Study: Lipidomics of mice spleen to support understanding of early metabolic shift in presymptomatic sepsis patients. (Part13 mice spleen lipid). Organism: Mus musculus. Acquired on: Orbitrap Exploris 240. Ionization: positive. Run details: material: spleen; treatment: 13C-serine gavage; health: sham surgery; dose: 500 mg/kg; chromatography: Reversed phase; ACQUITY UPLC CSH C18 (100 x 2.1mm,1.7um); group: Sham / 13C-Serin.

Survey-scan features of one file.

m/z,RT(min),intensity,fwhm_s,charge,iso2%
768.554,10.12,7.1e5,11,1,-
929.250,10.12,3.5e5,10,-,-
1044.292,10.13,6.5e5,14,-,-
938.538,10.13,3.2e5,12,-,-
794.606,10.14,3.0e6,11,1,-
748.585,10.14,2.6e6,11,1,23
1030.280,10.14,1.1e6,14,1,-
726.543,10.14,1.1e6,10,1,-
967.211,10.14,5.2e5,9,-,-
412.778,10.14,4.6e5,9,2,-
1000.255,10.14,4.5e5,9,1,-
999.255,10.14,3.7e5,7,-,-
728.604,10.14,3.7e5,11,1,21
998.250,10.14,3.1e5,9,-,-
1027.285,10.15,2.1e6,11,1,58
787.680,10.15,4.2e5,9,-,-
871.559,10.15,3.7e5,11,1,-
1010.162,10.15,3.5e5,11,1,-
859.692,10.15,3.2e5,9,1,-
1005.167,10.16,2.1e6,10,1,90
990.191,10.16,8.2e5,9,1,56
969.207,10.16,6.3e5,7,1,-
1016.266,10.17,2.2e6,9,1,18
1040.300,10.17,1.9e6,11,1,92
824.557,10.17,1.2e6,9,1,22
1011.250,10.17,5.3e5,9,-,-
968.213,10.17,5.0e5,9,-,-
564.535,10.17,4.9e5,9,-,-
876.571,10.17,3.4e5,9,-,-
1026.283,10.18,2.5e6,10,-,-
870.553,10.18,7.8e5,11,-,-
818.608,10.18,6.0e5,9,-,-
834.599,10.18,4.8e5,16,1,-
718.538,10.20,3.8e6,13,1,16
300.145,10.20,4.7e5,43,-,-
740.519,10.20,3.0e5,10,-,-
1009.161,10.21,7.1e5,10,-,-
989.186,10.21,5.2e5,9,-,-
809.657,10.22,4.8e5,13,-,-
1072.234,10.28,1.6e6,11,-,-
1074.234,10.28,1.4e6,11,-,-
862.632,10.28,7.7e5,14,1,-
1076.231,10.28,5.2e5,10,-,-
1100.266,10.29,3.3e6,9,1,96
728.230,10.29,1.2e6,10,1,55
1086.249,10.29,7.7e5,10,1,92
1073.235,10.32,1.5e6,12,-,-
1075.232,10.32,1.0e6,11,-,-
802.285,10.37,2.7e6,5,1,55
1134.198,10.37,5.7e5,7,-,-
1132.201,10.37,5.0e5,7,1,-
788.268,10.37,3.1e5,4,-,-
1108.169,10.38,7.9e5,9,-,-
816.301,10.38,5.2e5,7,-,-
820.584,10.38,3.2e5,5,-,-
1104.170,10.40,1.7e6,12,1,-
849.237,10.40,5.2e5,6,-,-
824.616,10.40,4.9e5,8,1,-
702.213,10.40,4.3e5,5,-,-
223.064,10.40,3.2e5,17,-,-
866.249,10.41,2.1e6,10,1,-
839.173,10.41,1.2e6,7,1,-
760.238,10.41,1.2e6,11,1,-
927.251,10.41,1.2e6,13,1,-
982.313,10.41,9.3e5,8,-,-
822.191,10.41,9.2e5,8,1,-
776.559,10.41,5.3e5,11,-,-
687.554,10.41,4.4e5,4,-,-
891.212,10.41,4.1e5,5,-,-
855.149,10.42,3.7e6,8,1,77
890.282,10.42,1.9e6,5,1,80
1160.233,10.42,1.3e6,8,1,104
983.316,10.42,1.0e6,6,1,42
926.252,10.44,1.2e6,8,-,-
801.162,10.44,6.1e5,5,-,-
746.560,10.44,3.4e5,4,-,-
840.217,10.45,2.9e6,10,1,-
686.551,10.45,9.6e5,6,-,-
841.173,10.45,8.8e5,5,1,-
745.622,10.46,1.9e6,10,-,-
860.236,10.46,1.8e6,5,-,-
861.236,10.46,1.7e6,5,-,-
1012.305,10.46,1.3e6,11,-,-
848.616,10.46,8.5e5,6,-,-
745.261,10.46,7.7e5,5,-,-
954.279,10.46,7.5e5,9,-,-
848.235,10.46,7.4e5,4,-,-
508.582,10.46,7.3e5,5,-,-
1025.300,10.47,2.1e6,12,-,-
746.626,10.47,1.5e6,8,-,-
371.101,10.47,1.3e6,14,-,-
300.062,10.47,6.6e5,5,-,-
999.465,10.48,1.5e6,6,-,-
225.043,10.48,1.4e6,6,-,-
983.265,10.48,9.6e5,10,-,-
445.120,10.48,8.2e5,12,-,-
762.236,10.48,7.8e5,11,-,-
1024.217,10.48,7.5e5,8,-,-
250.068,10.48,7.1e5,4,-,-
790.535,10.49,3.3e6,12,1,-
1059.351,10.49,3.2e6,10,1,-
965.251,10.49,2.8e6,10,-,-
999.180,10.50,3.8e6,10,-,-
355.070,10.50,3.6e6,9,1,-
1001.180,10.50,2.0e6,9,-,-
806.502,10.50,1.5e6,9,-,-
1013.304,10.50,1.3e6,10,1,-
812.519,10.50,8.3e5,13,-,-
415.037,10.50,7.9e5,7,-,-
281.051,10.50,7.5e5,6,-,-
359.029,10.51,3.5e6,10,1,-
966.248,10.51,2.8e6,9,-,-
285.010,10.51,2.3e6,8,-,-
1000.463,10.51,1.3e6,11,-,-
249.576,10.51,1.1e6,10,-,-
250.076,10.51,9.2e5,10,-,-
874.487,10.51,8.1e5,9,-,-
848.508,10.51,7.4e5,10,-,-
250.325,10.51,7.2e5,10,-,-
852.508,10.51,6.9e5,13,-,-
283.031,10.51,5.7e5,8,-,-
299.062,10.52,3.6e6,9,-,-
964.253,10.52,3.6e6,8,-,-
203.086,10.52,3.3e6,10,-,-
963.251,10.52,3.0e6,9,-,-
268.978,10.52,2.0e6,10,-,-
1023.216,10.52,1.8e6,11,-,-
745.556,10.52,1.7e6,14,1,-
740.556,10.52,1.5e6,8,-,-
308.026,10.52,1.3e6,9,-,-
668.618,10.52,1.2e6,6,-,-
249.826,10.52,9.6e5,8,-,-
341.018,10.52,7.9e5,6,-,-
249.819,10.52,7.8e5,11,-,-
1000.178,10.53,3.3e6,10,-,-
778.589,10.53,1.5e6,10,1,-
841.643,10.53,1.4e6,11,1,-
227.449,10.53,9.1e5,12,-,-
227.452,10.54,8.0e5,9,-,-
361.025,10.54,6.1e5,8,-,-
744.553,10.55,4.0e6,12,-,-
1039.315,10.55,2.2e6,14,-,-
1364.861,10.55,1.7e6,8,1,-
1373.967,10.55,6.9e5,9,-,-
357.067,10.55,6.4e5,11,-,-
1347.882,10.57,3.7e6,8,1,51
1384.973,10.57,2.8e6,7,1,47
694.496,10.57,1.8e6,12,-,-
429.089,10.57,1.2e6,9,-,-
1428.023,10.58,5.4e5,4,-,-
1363.856,10.59,1.9e6,8,-,-
1414.007,10.59,5.9e5,5,-,-
794.609,10.59,4.9e5,5,-,-
721.507,10.60,2.0e6,10,-,-
811.604,10.60,6.6e5,12,-,-
748.544,10.60,4.9e5,7,-,-
695.498,10.61,9.2e5,8,-,-
737.459,10.61,7.5e5,5,-,-
865.249,10.61,3.8e5,5,-,-
851.519,10.61,3.7e5,4,-,-
924.270,10.62,6.2e5,58,-,-
761.240,10.62,3.6e5,4,-,-
341.018,10.62,3.1e5,4,-,-
926.263,10.63,6.0e5,16,-,-
818.280,10.63,3.8e5,10,-,-
610.625,10.64,3.3e5,7,-,-
821.626,10.65,1.0e6,14,-,-
816.551,10.65,3.4e5,7,-,-
223.064,10.65,3.3e5,23,-,-
1074.233,10.66,3.8e5,6,-,-
537.535,10.67,3.4e5,7,-,-
628.195,10.67,3.2e5,15,-,-
820.622,10.68,1.8e6,12,-,-
951.198,10.71,3.3e5,9,-,-
1042.306,10.72,5.5e5,9,-,-
1040.308,10.73,8.0e5,7,-,-
1012.262,10.74,1.6e6,9,1,88
744.591,10.74,1.4e6,14,-,-
540.535,10.75,4.6e5,11,-,-
790.612,10.75,4.5e5,13,1,-
949.197,10.75,3.7e5,11,-,-
745.594,10.77,6.5e5,14,-,-
824.613,10.80,3.8e5,14,1,-
822.637,10.86,3.8e6,15,1,13
774.601,10.88,2.6e6,21,1,14
839.217,10.88,5.9e5,10,-,-
855.150,10.88,5.6e5,9,1,68
817.194,10.88,4.9e5,11,-,-
876.267,10.89,5.0e5,9,1,-
818.195,10.89,4.2e5,9,-,-
862.251,10.90,1.6e6,9,1,67
1041.328,10.90,3.3e5,19,1,61
743.576,10.92,3.9e5,15,-,-
910.217,10.93,5.0e5,10,1,75
1104.172,10.94,5.5e5,15,-,-
819.193,10.94,3.2e5,10,-,-
836.617,10.95,1.3e6,13,1,-
742.572,10.95,9.5e5,14,-,-
766.536,10.96,6.3e5,11,1,-
371.240,10.97,3.9e5,18,-,-
794.607,10.98,2.0e6,12,1,-
1105.172,10.98,5.1e5,17,1,70
747.566,10.98,3.7e5,7,-,-
834.599,10.99,4.7e5,12,1,-
1161.232,10.99,3.0e5,12,-,-
878.245,11.03,1.1e6,9,1,69
774.541,11.04,8.3e5,11,1,-
798.542,11.04,5.8e5,12,-,-
790.508,11.04,3.0e5,10,-,-
784.561,11.07,3.9e5,11,1,-
799.544,11.07,3.4e5,11,-,-
768.589,11.08,1.8e6,12,1,-
830.559,11.10,3.1e5,14,-,-
774.253,11.13,1.0e6,11,1,54
746.517,11.13,3.6e5,13,-,-
968.206,11.15,2.0e6,10,1,86
1073.236,11.15,1.2e6,25,-,-
1075.233,11.15,7.0e5,25,1,28
782.569,11.16,3.6e5,13,-,-
1024.269,11.16,3.1e5,9,-,-
1100.266,11.18,1.7e6,23,1,107
1086.250,11.18,6.1e5,23,1,100
801.621,11.18,3.3e5,24,-,-
1074.234,11.19,1.2e6,25,-,-
1072.235,11.20,1.3e6,26,-,-
839.635,11.20,8.9e5,24,1,8
838.632,11.24,1.6e6,23,-,-
824.616,11.25,1.9e6,13,1,16
800.617,11.25,6.4e5,26,-,-
1148.306,11.28,3.1e5,11,1,105
778.573,11.35,2.1e6,43,1,-
850.251,11.36,4.9e5,17,1,-
819.192,11.39,7.6e5,11,-,-
855.150,11.42,1.5e6,11,1,71
817.193,11.42,1.0e6,11,1,-
876.267,11.42,4.5e5,11,1,76
820.193,11.42,3.8e5,11,1,28
866.249,11.42,3.1e5,11,-,-
712.289,11.44,3.2e6,9,1,46
862.251,11.46,1.8e6,11,1,68
772.622,11.51,3.5e6,18,1,12
754.575,11.56,1.3e6,13,1,14
1058.256,11.56,6.3e5,11,1,-
1061.255,11.56,3.7e5,12,1,28
864.648,11.60,4.1e5,15,1,16
984.237,11.61,2.0e6,13,1,86
822.637,11.61,1.2e6,16,1,-
782.568,11.61,3.3e5,13,1,-
774.253,11.66,8.7e5,19,1,53
1100.266,11.69,1.3e6,20,1,98
762.601,11.69,5.1e5,15,1,-
766.612,11.69,5.0e5,17,-,-
702.544,11.70,2.7e6,14,1,11
722.529,11.70,1.0e6,13,1,33
663.454,11.71,3.3e6,11,1,13
800.616,11.73,1.4e6,14,1,15
738.550,11.74,1.0e6,15,-,-
685.436,11.74,3.3e5,13,1,16
1087.250,11.75,4.0e5,20,1,-
708.512,11.76,1.5e6,14,1,-
794.569,11.76,1.4e6,11,1,19
1049.204,11.76,7.0e5,18,-,-
1086.249,11.78,3.9e5,19,-,-
780.590,11.80,8.2e5,15,1,13
770.570,11.81,2.4e6,11,1,14
1072.234,11.81,1.2e6,17,1,84
1190.316,11.92,4.1e5,12,1,-
1137.254,11.92,3.9e5,12,1,29
1193.315,11.92,3.2e5,11,1,31
1135.255,11.94,6.0e5,12,-,-
1134.254,11.94,5.0e5,13,-,-
774.541,11.95,1.4e6,13,1,15
790.508,11.95,4.7e5,12,1,14
796.524,11.95,3.9e5,13,1,-
1192.316,11.96,4.2e5,11,-,-
371.241,11.96,3.3e5,17,1,-
858.494,11.96,3.1e5,14,1,-
1136.254,11.97,5.6e5,13,-,-
1132.329,11.97,3.8e5,13,1,83
799.640,11.97,3.4e5,18,-,-
1076.272,11.98,3.1e5,11,1,-
812.616,11.99,3.4e5,15,1,-
791.268,12.00,3.9e5,10,1,-
1078.268,12.01,3.0e5,13,1,36
773.625,12.02,1.5e6,16,1,7
788.269,12.05,1.2e6,11,1,62
772.622,12.06,3.1e6,15,-,-
785.653,12.07,1.6e6,13,1,17
864.648,12.07,4.7e5,16,1,17
778.575,12.08,2.8e6,13,1,-
1040.299,12.08,1.0e6,14,1,87
848.654,12.08,6.3e5,14,1,13
728.560,12.09,5.9e5,22,-,-
704.559,12.09,3.6e5,18,-,-
800.557,12.09,3.2e5,12,1,-
1026.282,12.10,1.2e6,12,1,91
782.570,12.10,6.7e5,13,1,-
1005.167,12.11,9.2e5,11,1,94
991.184,12.11,3.8e5,10,1,39
1012.268,12.12,3.2e6,11,1,89
784.582,12.13,6.2e5,13,1,-
936.270,12.15,3.4e5,12,1,91
1009.165,12.18,3.9e5,16,-,-
908.239,12.19,3.4e6,12,1,75
964.301,12.20,3.1e5,12,1,-
1100.267,12.22,1.8e6,12,1,98
1010.166,12.22,3.2e5,14,1,-
1086.249,12.24,4.2e5,12,1,94
1050.206,12.24,3.5e5,11,1,-
688.200,12.25,1.8e6,11,-,-
1072.234,12.25,1.2e6,9,1,85
1162.286,12.25,3.7e5,11,1,-
1138.252,12.26,4.7e5,13,1,-
610.221,12.28,2.1e6,12,1,40
740.266,12.29,1.4e6,11,1,55
689.200,12.29,6.6e5,11,1,-
1134.254,12.30,1.1e6,11,1,103
1190.316,12.30,5.6e5,11,-,-
1191.317,12.32,6.9e5,12,1,62
622.221,12.32,3.0e5,10,1,39
836.258,12.40,5.7e5,16,-,-
834.259,12.41,9.1e5,16,-,-
837.255,12.43,3.1e5,15,-,-
835.259,12.44,6.6e5,17,-,-
1012.325,12.47,3.8e5,9,-,-
671.264,12.49,4.8e5,9,1,-
1011.327,12.50,3.6e5,10,-,-
1010.325,12.50,3.3e5,12,-,-
941.284,12.50,3.1e5,11,-,-
668.263,12.51,2.3e6,11,1,-
728.559,12.51,2.0e6,12,1,-
939.285,12.51,6.9e5,11,-,-
938.284,12.52,6.5e5,11,-,-
834.656,12.52,4.7e5,12,-,-
935.342,12.53,1.1e6,10,1,54
355.070,12.53,6.4e5,12,1,22
940.283,12.54,5.9e5,11,-,-
299.062,12.54,4.9e5,13,1,-
634.541,12.54,3.8e5,11,1,-
754.575,12.55,3.2e6,13,1,16
948.361,12.55,3.1e6,10,1,78
1101.267,12.55,1.5e6,12,1,58
933.324,12.55,9.8e5,13,-,-
810.599,12.55,9.7e5,24,1,-
833.651,12.55,9.3e5,12,-,-
893.207,12.55,6.5e5,10,1,-
817.213,12.55,5.2e5,9,-,-
734.607,12.55,4.2e5,11,1,-
359.028,12.55,4.2e5,11,-,-
1086.247,12.55,3.7e5,11,1,-
730.568,12.55,3.5e5,11,-,-
655.470,12.55,3.3e5,9,-,-
934.339,12.56,1.4e6,10,-,-
815.213,12.56,7.2e5,10,-,-
925.327,12.56,5.7e5,9,-,-
203.086,12.56,3.8e5,12,-,-
919.309,12.57,5.6e5,13,-,-
791.626,12.58,6.7e5,26,1,-
816.216,12.58,6.7e5,10,-,-
892.390,12.58,5.1e5,12,1,72
1088.251,12.58,3.8e5,11,-,-
639.496,12.58,3.2e5,9,-,-
1100.266,12.59,1.4e6,12,-,-
1105.265,12.59,3.1e5,12,1,-
202.078,12.61,1.7e6,15,-,-
785.654,12.61,1.4e6,14,1,-
1072.234,12.61,8.2e5,10,1,103
913.233,12.64,1.0e6,14,1,-
824.653,12.64,3.3e5,16,-,-
780.591,12.65,6.6e5,13,-,-
964.301,12.66,1.7e6,10,1,83
781.594,12.68,3.9e5,12,-,-
1027.284,12.78,1.9e6,12,1,57
990.238,12.78,7.9e5,16,-,-
990.187,12.78,5.0e5,11,-,-
1009.165,12.78,4.0e5,13,-,-
819.280,12.79,1.6e6,12,1,44
741.195,12.80,2.2e6,11,1,57
1011.252,12.81,4.4e5,12,-,-
718.295,12.81,4.3e5,13,-,-
818.280,12.82,2.2e6,12,-,-
818.565,12.82,5.8e5,12,1,-
665.537,12.86,3.0e5,9,1,-
566.551,12.92,7.3e5,13,-,-
548.540,12.92,4.2e5,13,1,-
588.533,12.92,3.9e5,11,-,-
668.263,12.93,3.8e5,12,1,35
567.555,12.96,3.3e5,12,1,-
864.648,13.00,1.4e6,17,1,-
838.633,13.00,8.5e5,16,-,-
798.638,13.03,3.0e5,15,1,-
1005.167,13.04,2.0e6,7,1,87
839.635,13.04,5.0e5,19,-,-
1026.283,13.06,2.7e6,8,1,83
991.186,13.06,1.5e6,7,1,35
990.188,13.06,1.3e6,7,-,-
989.187,13.06,1.2e6,7,-,-
967.211,13.06,9.4e5,7,-,-
877.161,13.06,3.5e5,7,1,-
1010.326,13.06,3.0e5,16,1,72
